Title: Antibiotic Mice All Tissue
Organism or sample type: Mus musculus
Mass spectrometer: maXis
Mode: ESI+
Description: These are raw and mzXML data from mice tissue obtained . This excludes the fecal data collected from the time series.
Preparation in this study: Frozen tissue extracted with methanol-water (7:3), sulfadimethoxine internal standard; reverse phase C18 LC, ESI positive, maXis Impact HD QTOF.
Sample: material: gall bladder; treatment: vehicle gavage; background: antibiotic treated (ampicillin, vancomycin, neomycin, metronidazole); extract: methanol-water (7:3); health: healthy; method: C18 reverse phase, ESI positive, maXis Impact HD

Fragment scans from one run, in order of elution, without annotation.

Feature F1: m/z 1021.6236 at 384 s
mz,intensity
184.074,100
569.356,43
568.341,41
520.350,17
502.301,16
570.326,12
185.079,11
570.382,10
526.313,9
544.342,9
526.294,8
361.274,7
503.288,7
522.358,5
362.285,4
546.354,4
571.358,4
503.319,4
186.081,3
386.269,3
521.362,3
527.299,3
524.275,3
313.278,3
216.073,3
495.351,3
385.282,3
520.273,2
258.120,2
363.282,2
198.057,2
504.338,2
586.338,2
142.025,2
569.514,2
494.333,2

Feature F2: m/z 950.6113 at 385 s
mz,intensity
502.291,100
361.272,34
503.299,27
484.285,19
362.282,7
413.304,7
464.289,5
502.220,5
170.058,4
520.337,4
485.291,4
287.236,3
504.302,3
484.242,3
216.062,2
330.271,2
485.254,2
198.050,2
269.227,2
502.164,2
413.357,2
441.232,2
415.322,2
521.350,2
113.098,2
361.224,2
462.268,2
184.081,1
173.022,1
258.193,1
142.022,1
416.336,1
518.300,1
311.283,1
465.281,1
91.056,1

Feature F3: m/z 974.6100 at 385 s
mz,intensity
526.293,100
385.273,29
527.298,26
520.338,18
508.279,14
522.340,10
184.072,10
521.337,9
524.273,9
528.298,7
386.275,7
413.306,7
526.212,5
525.292,4
354.286,3
293.239,3
131.082,3
523.338,3
399.265,3
509.279,3
510.270,3
544.341,2
198.054,2
525.337,2
269.227,2
529.292,2
173.129,2
121.101,2
145.994,2
165.088,2
167.087,2
478.270,2
110.102,2
799.445,2
185.075,2
176.152,2

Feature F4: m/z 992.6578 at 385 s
mz,intensity
544.342,100
184.073,77
542.324,48
545.344,34
543.326,13
520.335,11
413.305,9
414.307,8
546.362,7
548.280,6
104.108,5
483.256,4
545.275,4
526.329,4
541.315,3
417.308,3
544.229,3
216.066,3
502.295,3
186.077,3
527.326,3
143.107,3
487.211,3
155.114,3
462.260,3
559.298,2
497.209,2
519.326,2
542.447,2
557.192,2
106.047,2
547.292,2
521.336,2
184.018,2

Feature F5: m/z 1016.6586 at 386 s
mz,intensity
568.339,100
184.073,53
520.339,30
569.347,29
566.323,10
570.353,9
481.277,8
104.105,7
502.287,7
521.341,7
496.271,5
480.277,5
498.293,4
570.279,4
463.273,4
569.274,4
568.239,3
499.294,3
503.293,3
507.241,3
542.323,3
478.270,3
462.251,2
482.256,2
479.241,2
521.290,2
356.257,2
497.282,2
550.311,2
207.171,2
550.347,2
526.286,2
484.294,2
126.017,2
567.309,2
1013.559,2

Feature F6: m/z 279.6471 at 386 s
mz,intensity
184.073,100
104.107,51
216.977,29
124.999,24
228.978,19
198.965,18
112.991,18
136.929,16
149.011,15
192.959,15
162.945,14
190.962,13
180.957,11
210.966,10
185.076,10
131.002,9
154.942,8
172.952,8
86.095,7
181.029,6
105.112,6
163.013,5
91.052,5
95.085,5
217.981,4
236.983,4
166.063,4
211.969,3
118.916,3
102.927,3
204.067,3
126.002,3
258.031,3
74.998,3
79.052,3
246.991,3

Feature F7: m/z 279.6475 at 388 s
mz,intensity
184.074,100
104.104,40
216.979,30
112.991,29
154.943,24
190.963,20
124.998,15
228.977,15
180.955,14
240.097,12
162.947,11
240.028,11
136.931,11
244.022,8
255.004,8
172.950,8
185.073,8
198.959,7
146.997,6
130.982,6
131.001,6
181.028,6
119.085,6
86.087,5
151.026,5
210.963,5
149.008,5
165.011,5
228.941,5
138.037,4
223.067,4
103.055,4
221.964,4
110.967,4
184.027,4

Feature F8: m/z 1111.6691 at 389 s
mz,intensity
568.339,100
544.339,99
1111.676,46
569.344,32
545.342,31
104.106,17
184.073,13
520.341,8
546.349,7
570.340,6
566.313,4
542.319,3
647.445,3
671.431,3
582.359,3
590.323,2
521.340,2
568.241,2
526.326,2
1109.654,2
544.258,2
550.324,2
558.362,1
551.327,1
571.335,1
543.340,1

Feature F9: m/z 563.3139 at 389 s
mz,intensity
104.107,100
507.245,63
184.073,23
385.346,10
367.334,9
135.111,7
215.184,7
86.095,6
201.157,5
311.269,5
146.983,5
161.124,5
368.335,5
544.342,5
185.072,5
503.187,5
544.390,5
149.128,4
229.188,4
240.098,4
284.242,4
283.250,4
507.197,4
526.341,4
399.222,4
187.153,4
190.084,4
115.037,3
255.215,3
185.133,3
203.115,3
81.068,3
312.266,3
345.222,3
529.196,3
193.188,3

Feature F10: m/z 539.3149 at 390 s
mz,intensity
483.248,100
104.106,94
184.073,66
520.268,9
146.981,8
502.319,8
105.112,8
337.285,7
520.335,6
484.244,6
240.094,5
193.198,5
502.240,5
147.048,5
520.305,5
171.122,5
162.129,5
343.324,5
98.982,4
503.298,4
201.166,4
526.313,4
285.264,4
207.046,4
371.177,4
524.333,4
155.100,4
129.053,4

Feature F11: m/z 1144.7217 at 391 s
mz,intensity
520.339,100
521.339,30
184.071,15
431.348,6
568.339,5
522.344,5
498.286,3
518.319,3
104.107,3
462.263,3
542.316,3
291.085,3
480.279,2
544.345,2
516.293,2
432.366,2
647.370,2
569.343,2
129.067,2
175.070,2
118.128,2
576.301,2
502.332,1
555.330,1
503.344,1
571.389,1
481.296,1
166.104,1
293.281,1
456.290,1
283.211,1
455.346,1
521.227,1
643.422,1
353.227,1

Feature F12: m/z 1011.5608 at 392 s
mz,intensity
480.282,100
496.272,28
462.269,20
478.256,20
498.288,19
126.020,16
481.284,15
514.285,14
184.074,12
520.329,12
516.296,9
482.281,9
509.343,8
497.273,8
499.287,8
479.249,7
175.075,7
508.332,6
496.343,5
169.108,5
653.365,5
1008.504,5
248.091,5
500.296,5
497.233,5
545.344,5
424.312,5
337.242,4
550.312,4

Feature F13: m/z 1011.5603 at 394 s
mz,intensity
480.280,100
496.339,99
184.073,95
497.343,39
520.340,31
498.291,28
462.274,28
496.278,28
454.295,27
481.274,23
514.285,21
478.266,19
518.323,18
313.276,18
463.270,15
337.260,12
497.273,10
104.107,10
497.232,9
126.023,9
185.083,9
455.295,8
499.290,8
436.273,8
203.141,7
213.163,7
143.088,7
105.112,7
470.262,7
993.587,7
582.264,7
194.060,6
515.279,6
482.287,6
151.082,6
214.149,5

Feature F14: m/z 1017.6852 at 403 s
mz,intensity
496.340,100
184.072,98
522.356,63
497.338,27
523.360,24
518.319,23
104.104,21
520.337,18
1017.684,18
519.326,10
185.076,9
498.345,9
524.358,6
544.327,6
478.336,5
147.114,5
86.096,4
521.353,4
569.338,4
481.287,4
198.088,3
504.315,3
497.282,3
536.367,3
104.082,3
440.323,3
499.295,3
1015.680,3
625.473,3
514.280,3
515.292,3
401.298,3
480.310,3
604.376,3

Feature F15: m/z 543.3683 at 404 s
mz,intensity
184.073,100
104.107,15
146.980,15
339.291,9
543.372,7
125.001,7
485.268,6
95.087,4
257.226,4
86.096,3
161.130,3
203.178,3
215.182,3
175.146,3
185.077,3
133.100,3
135.118,3
189.164,3
121.100,2
187.149,2
149.132,2
433.262,2
340.295,2
119.086,2
147.116,2
105.070,2
240.096,2
367.332,2
258.102,2
173.131,1
201.163,1
159.119,1
109.101,1
141.018,1
229.193,1
111.112,1

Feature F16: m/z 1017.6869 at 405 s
mz,intensity
522.354,100
184.074,69
496.338,43
1017.689,29
497.343,15
544.341,12
438.297,12
523.358,11
498.349,10
502.289,9
520.334,8
480.324,8
497.385,8
504.350,6
510.363,6
481.309,6
185.079,5
201.161,5
504.293,5
625.448,5
435.243,5
104.107,5
420.243,5
105.109,5

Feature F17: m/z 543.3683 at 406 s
mz,intensity
184.072,100
104.107,14
146.983,13
339.289,7
124.999,5
185.076,5
95.083,5
485.256,5
258.112,4
203.177,4
86.097,4
201.162,3
181.033,3
147.116,3
109.100,3
215.183,2
121.104,2
243.206,2
149.130,2
186.077,2
107.084,2
161.133,2
540.365,2
189.161,2
257.220,2
486.273,2
229.195,2
160.121,2
187.147,2
119.089,2
175.147,2
543.365,2
528.330,1
190.167,1
159.118,1
483.242,1

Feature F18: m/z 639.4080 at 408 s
mz,intensity
165.090,100
184.073,39
427.354,33
166.092,16
401.343,16
141.019,12
149.135,12
175.149,11
425.337,11
151.077,11
428.351,10
189.130,9
187.089,9
104.107,8
177.168,8
243.216,7
201.171,7
109.092,7
389.317,6
461.357,6
139.110,6
424.312,6
119.083,6
133.102,6
185.076,6
636.390,6
163.136,6
206.044,6
235.156,6
426.366,6
123.119,6
277.157,5
318.158,5
161.089,5
512.394,5
125.972,5

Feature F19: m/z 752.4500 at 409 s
mz,intensity
184.075,100
308.088,95
179.047,32
233.059,28
165.090,23
162.019,17
104.108,15
427.360,12
290.080,11
217.198,9
180.045,8
370.057,6
475.170,6
181.045,6
151.073,6
166.093,6
157.130,6
230.123,6
320.088,6
431.195,5

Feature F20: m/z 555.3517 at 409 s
mz,intensity
123.045,100
147.045,45
104.108,25
361.310,23
137.062,16
362.315,15
189.054,14
184.056,11
113.024,9
395.311,8
101.120,7
175.077,7
227.032,6
125.000,6
379.326,6
98.990,6
143.080,6
219.069,6
253.146,6
134.075,6
171.115,6
175.979,6
528.342,6
105.074,5
350.241,5
147.080,5
202.920,5
183.001,5
125.067,5
319.298,5
295.197,5
163.071,5
149.062,5
217.114,4
313.187,4
345.214,4

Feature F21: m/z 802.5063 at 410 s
mz,intensity
104.107,100
184.073,62
544.337,20
522.358,12
545.341,10
802.500,9
523.364,8
105.111,8
542.344,6
504.333,6
541.831,4
302.149,4
185.077,4
568.347,3

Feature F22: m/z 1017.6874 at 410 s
mz,intensity
522.350,100
496.341,38
523.355,23
184.074,21
104.109,9
497.355,6
599.468,6
496.220,5
524.358,4
521.837,4
494.350,3
504.361,3
446.309,3
536.382,3

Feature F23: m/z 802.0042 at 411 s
mz,intensity
104.106,100
184.072,57
544.337,30
522.355,26
105.112,13
165.089,10
523.347,8
545.345,6
536.361,6
537.332,5
544.291,5
277.301,4
485.258,4
504.359,4
561.242,4

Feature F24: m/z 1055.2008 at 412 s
mz,intensity
522.359,100
544.340,41
523.352,27
1043.716,19
1044.713,13
524.362,13
545.337,10
542.352,6
523.420,4

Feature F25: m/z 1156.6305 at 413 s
mz,intensity
544.334,100
545.337,29
522.352,20
104.108,11
523.363,6
546.336,5
485.259,4
1156.618,4
547.342,3
542.310,3
545.266,2
524.362,2
313.149,2
486.266,2
544.212,2
314.159,2
543.325,2
193.195,1
206.191,1
613.307,1
579.375,1
762.606,1
373.326,1
571.280,1
479.287,1
261.222,1
504.331,1

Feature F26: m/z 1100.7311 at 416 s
mz,intensity
522.358,100
523.357,41
184.073,13
104.106,12
524.360,9
520.335,7
521.352,5
307.295,5
516.295,5
877.921,5
601.372,5
171.125,5
313.157,5
523.314,5
498.282,5
485.267,4
407.292,4
538.206,4
510.355,4
185.076,4
259.205,4

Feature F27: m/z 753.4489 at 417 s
mz,intensity
184.072,100
308.091,40
179.051,14
185.072,7
233.060,6
165.092,5
309.091,3
162.021,2
676.467,2
308.032,2
180.055,2
675.477,2
310.102,2
389.300,2
203.064,2
354.169,2
285.210,2
145.065,2
263.234,2
245.143,2
525.188,2
166.089,1

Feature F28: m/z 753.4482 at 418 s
mz,intensity
184.073,100
308.089,20
179.049,11
309.098,5
165.093,3
185.089,2
124.999,2
196.102,2
121.097,2
109.104,2
675.481,2
311.095,2
666.413,2
145.097,2
613.538,1
131.089,1
149.135,1
245.044,1
251.120,1
132.105,1
233.063,1
183.985,1
184.023,1
292.066,1
130.056,1
417.301,1
147.118,1
185.006,1
263.101,1
389.299,1
213.165,1

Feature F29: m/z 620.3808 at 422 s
mz,intensity
540.006,100
477.991,41
393.971,26
475.993,20
558.014,18
415.972,17
331.956,16
455.990,15
151.075,9
413.980,8
184.074,8
289.944,8
478.985,7
290.926,7
541.003,7
457.978,6
351.964,6
353.949,6
352.942,6
391.976,6
179.069,6
291.937,5
411.983,5
159.117,5
165.087,5
329.954,5
394.969,4
494.001,4
456.987,4
414.962,4
274.928,4
290.011,4
416.953,4
476.984,4
333.951,4
291.084,4

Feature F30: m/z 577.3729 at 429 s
mz,intensity
137.059,100
177.090,56
161.058,35
191.106,28
203.069,23
277.070,17
233.078,14
163.076,14
466.342,12
178.091,12
151.075,7
279.085,7
138.062,7
259.060,7
141.018,6
175.075,5
201.089,5
367.339,5
192.110,4
162.064,4
202.063,4
215.105,4
201.053,4
261.077,3
467.356,3
403.350,3
135.116,3
189.090,3
243.063,3
523.345,3
205.090,3
234.078,3
231.068,2
164.081,2
121.102,2
147.113,2

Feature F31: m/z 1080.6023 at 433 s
mz,intensity
313.154,100
314.156,24
599.283,14
299.137,6
482.327,4
621.266,4
600.288,3
313.084,2
601.291,2
599.230,1
622.269,1
315.162,1

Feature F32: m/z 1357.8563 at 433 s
mz,intensity
758.574,100
184.073,76
760.576,44
759.568,43
313.154,20
756.554,20
761.583,14
757.548,11
599.274,10
754.546,8
758.455,6
759.472,6
1090.107,6
761.522,5
299.134,5
315.151,5
759.657,4
762.594,4
600.247,4

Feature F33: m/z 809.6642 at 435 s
mz,intensity
184.072,100
369.314,88
351.305,45
370.319,29
352.309,16
387.324,10
113.096,7
185.076,6
201.167,5
241.195,4
161.137,3
371.321,3
173.133,3
203.175,3
175.144,3
189.161,3
388.329,3
187.148,2
253.194,2
215.152,2
215.178,2
269.224,2
298.256,2
287.233,2
114.101,2
176.149,2
259.212,2
243.210,1
190.174,1
254.199,1
281.241,1
124.998,1
229.196,1
287.208,1
297.262,1
137.129,1

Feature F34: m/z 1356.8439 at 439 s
mz,intensity
758.569,100
184.074,42
759.574,36
760.583,28
756.562,13
757.561,8
761.597,7
185.078,6
313.156,5
599.281,4
754.532,3
314.159,3
755.526,3
184.040,3
675.429,2
759.454,2
757.492,2
330.174,2

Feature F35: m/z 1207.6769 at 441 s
mz,intensity
313.154,100
599.286,31
314.158,22
600.290,13
315.171,2
524.374,2
601.290,2
313.075,2
415.372,2
599.136,1
341.305,1
546.357,1
316.192,1
299.139,1
591.393,1

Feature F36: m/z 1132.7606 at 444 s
mz,intensity
524.369,100
525.374,27
184.070,12
526.374,7
546.349,4
525.295,4
780.552,4
104.113,2
506.377,2
728.225,2
260.109,2

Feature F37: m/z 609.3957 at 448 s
mz,intensity
151.075,100
167.068,41
191.108,34
175.072,31
152.079,23
165.092,19
184.076,16
217.083,13
177.090,13
431.346,11
480.362,9
130.051,8
141.013,7
187.156,7
399.321,7
123.081,7
125.099,6
137.066,6
210.097,6
357.253,5
307.191,5
331.260,5
86.097,5

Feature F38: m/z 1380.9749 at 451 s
mz,intensity
758.577,100
759.575,44
184.074,24
760.588,24
756.558,11
761.589,7
757.562,5
759.499,4
758.436,3
754.551,2
760.488,2
755.515,2
125.002,2
761.472,2
755.567,1
756.369,1
757.464,1
184.024,1
758.244,1

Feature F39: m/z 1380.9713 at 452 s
mz,intensity
758.570,100
759.567,47
184.073,23
760.577,15
761.585,7
756.554,7
757.560,6
754.523,5
755.550,3
185.078,3
762.620,2
759.435,2
758.414,2
756.472,1
755.440,1
758.789,1
754.377,1

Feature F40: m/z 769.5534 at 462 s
mz,intensity
184.075,100
627.548,13
146.978,11
341.303,7
342.314,6
628.538,5
185.087,4
199.142,4
624.501,4
342.280,3
626.516,3
176.152,3
204.183,3
123.109,3
598.468,3
625.507,3
95.092,3
121.097,3
198.056,3
628.592,3
624.445,3
219.096,3
593.300,3
298.180,3
721.475,3
137.141,2
361.299,2
187.151,2
